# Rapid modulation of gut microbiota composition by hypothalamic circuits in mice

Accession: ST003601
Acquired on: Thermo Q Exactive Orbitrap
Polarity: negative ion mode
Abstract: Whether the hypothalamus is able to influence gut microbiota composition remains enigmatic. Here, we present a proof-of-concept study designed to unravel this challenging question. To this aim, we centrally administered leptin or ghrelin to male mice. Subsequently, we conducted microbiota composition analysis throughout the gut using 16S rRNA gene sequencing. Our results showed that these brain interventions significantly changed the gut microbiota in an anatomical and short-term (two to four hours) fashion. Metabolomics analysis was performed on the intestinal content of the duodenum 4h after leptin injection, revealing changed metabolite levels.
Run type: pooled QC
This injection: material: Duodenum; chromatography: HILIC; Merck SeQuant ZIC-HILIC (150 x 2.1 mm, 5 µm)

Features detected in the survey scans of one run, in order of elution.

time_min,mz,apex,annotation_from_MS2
1.40,145.052,1.3e6,
1.40,375.275,9.8e5,
1.45,222.027,2.8e7,
1.45,465.305,2.8e7,
1.45,190.055,1.3e7,
1.45,451.270,3.5e6,C25H39O7-
1.45,202.109,3.2e6,
1.45,235.065,1.0e6,
1.51,112.987,2.3e8,
1.51,135.972,3.7e7,
1.51,206.013,2.8e7,
1.51,135.031,6.4e6,
1.51,453.286,6.2e6,
1.51,217.066,4.9e6,C8H13N2O3S-
1.51,89.022,4.4e6,
1.51,91.029,3.8e6,
1.51,124.956,2.3e6,
1.51,296.981,2.0e6,
1.51,321.210,1.8e6,
1.51,158.992,1.4e6,
1.51,407.280,1.3e6,
1.51,230.998,1.3e6,
1.51,178.052,9.7e5,
1.56,385.223,2.6e7,C20H33O7-
1.56,371.208,1.8e7,C19H31O7-
1.56,273.020,1.1e7,
1.56,129.021,2.9e6,
1.56,255.010,2.0e6,
1.56,147.067,1.9e6,
1.56,188.950,1.5e6,
1.62,89.025,3.0e8,
1.62,115.041,2.3e6,
1.62,162.024,1.3e6,
1.62,736.520,1.0e6,
1.67,337.039,1.4e7,
1.67,253.018,1.9e6,
1.72,321.044,3.3e7,
1.72,218.104,2.9e7,
1.72,163.026,4.7e6,
1.72,281.099,4.0e6,
1.72,254.080,3.2e6,
1.72,333.007,2.6e6,C15H9O7S-
1.78,115.005,4.2e6,
1.78,464.301,1.1e6,
1.83,259.130,2.8e6,
1.83,192.034,1.2e6,
1.89,117.021,4.1e8,
1.89,514.284,9.0e6,
1.89,301.015,5.3e6,
1.89,201.089,4.2e6,
1.89,216.945,2.1e6,
1.89,293.063,2.0e6,
1.89,478.263,1.8e6,
1.89,346.169,1.4e6,
1.89,274.039,1.1e6,
1.89,462.286,1.0e6,
1.89,247.028,1.0e6,
1.94,111.021,8.0e6,
1.94,253.017,1.9e6,
1.94,482.294,1.9e6,
1.94,178.881,1.6e6,
1.94,117.015,1.1e6,
1.94,193.018,1.0e6,
2.05,241.012,6.4e7,
2.05,173.010,5.0e7,
2.05,219.015,3.6e7,
2.05,143.000,2.5e7,
2.05,295.067,2.4e7,
2.05,205.036,2.2e7,
2.05,251.041,1.9e7,
2.05,264.018,1.3e7,
2.05,319.028,6.1e6,
2.05,323.062,5.8e6,C11H15O11-
2.05,112.989,4.7e6,
2.05,129.021,4.3e6,
2.05,145.015,3.8e6,
2.05,208.986,3.5e6,
2.05,210.984,1.3e6,
2.05,85.030,1.1e6,
2.10,268.031,1.4e7,
2.10,263.041,1.3e7,C9H11O9-
2.10,126.954,4.2e6,
2.10,116.037,3.0e6,
2.10,236.005,2.0e6,
2.10,249.025,1.2e6,
2.16,161.047,5.1e6,C6H9O5-
2.16,75.009,2.1e6,
2.16,305.070,1.2e6,
2.16,133.052,1.1e6,
2.16,865.505,9.7e5,
2.27,188.003,1.5e6,
2.27,778.571,1.1e6,
2.33,376.144,9.5e5,
2.38,115.005,7.6e7,
2.38,231.015,2.5e7,
2.38,160.063,1.1e7,
2.38,161.010,3.0e6,
2.38,817.504,2.3e6,
2.38,179.039,2.0e6,
2.38,87.009,1.1e6,
2.38,819.518,1.0e6,
2.38,351.018,1.0e6,C15H11O8S-
2.38,232.065,9.9e5,
2.38,276.072,9.6e5,
2.44,196.977,1.6e7,
2.44,71.014,3.7e6,
2.44,387.203,2.4e6,C19H31O8-
2.44,429.213,1.5e6,
2.49,87.009,9.9e6,
2.55,343.163,2.4e6,
2.55,406.158,1.3e6,
2.60,61.988,1.0e7,
2.60,510.253,8.6e6,
2.60,126.937,4.6e6,
2.60,515.268,3.9e6,
2.60,392.139,3.6e6,
2.60,494.258,3.4e6,
2.60,80.975,2.5e6,
2.60,415.197,2.3e6,C20H31O9-
2.60,393.065,2.0e6,
2.60,217.018,1.9e6,
2.60,159.031,1.6e6,
2.60,769.505,1.5e6,
2.60,554.316,1.4e6,
2.60,319.097,1.3e6,
2.60,237.081,1.3e6,
2.60,197.023,1.2e6,
2.60,145.052,1.1e6,
2.60,367.013,9.3e5,
2.66,496.274,3.1e7,
2.66,273.007,1.4e7,
2.66,242.997,2.8e6,
2.66,364.180,2.6e6,
2.66,187.073,2.5e6,
2.66,290.107,1.3e6,C12H20NO5S-
2.66,68.996,1.2e6,
2.71,464.302,3.2e6,glycocholic acid; C26H43NO6 [M-H]-
2.82,89.025,3.3e7,
2.82,128.037,2.3e7,
2.82,182.047,3.5e6,
2.87,160.045,6.1e7,
2.87,344.040,2.1e6,
2.87,321.095,1.2e6,
2.93,481.208,3.9e6,
2.93,164.052,3.9e6,
2.93,61.988,2.4e6,
2.93,119.036,1.8e6,
2.98,92.008,1.9e6,
2.98,231.099,1.3e6,
2.98,245.013,1.3e6,
2.98,159.031,1.2e6,
2.98,68.996,1.2e6,
3.04,206.046,2.1e7,
3.04,242.023,3.1e6,
3.04,269.041,2.1e6,
3.04,244.020,1.0e6,
3.09,110.977,9.5e6,
3.09,333.958,2.2e6,
3.14,126.906,3.0e7,
3.25,196.977,4.2e6,
3.30,512.269,2.4e8,C26H42NO7S-
3.30,333.007,2.1e6,
3.30,86.000,1.3e6,
3.30,128.070,9.4e5,
3.36,498.290,1.1e8,
3.36,496.274,4.7e7,
3.36,61.988,1.8e7,
3.36,510.253,7.6e6,
3.36,103.005,6.3e6,
3.36,189.041,4.1e6,
3.36,126.937,2.8e6,
3.36,365.070,2.4e6,
3.36,80.975,2.3e6,
3.36,245.984,1.9e6,
3.36,128.934,1.8e6,
3.36,275.023,1.3e6,
3.36,545.277,1.3e6,
3.36,494.258,1.2e6,
3.36,194.046,1.2e6,
3.36,134.896,1.0e6,
3.36,528.263,1.0e6,
3.36,214.018,9.6e5,
3.36,531.299,9.6e5,
3.41,91.004,8.2e7,
3.41,135.972,4.7e6,
3.41,381.101,3.3e6,
3.41,199.073,1.3e6,
3.47,188.057,2.5e7,
3.47,86.000,1.3e6,
3.47,68.996,1.2e6,
3.47,687.356,9.8e5,
3.52,146.047,1.2e7,
3.52,195.052,7.8e6,
3.52,185.023,4.6e6,
3.57,91.004,7.9e7,
3.57,149.047,2.6e6,
3.57,209.042,1.2e6,
3.63,132.869,1.5e6,
3.68,61.988,1.2e7,
3.68,146.029,4.3e6,
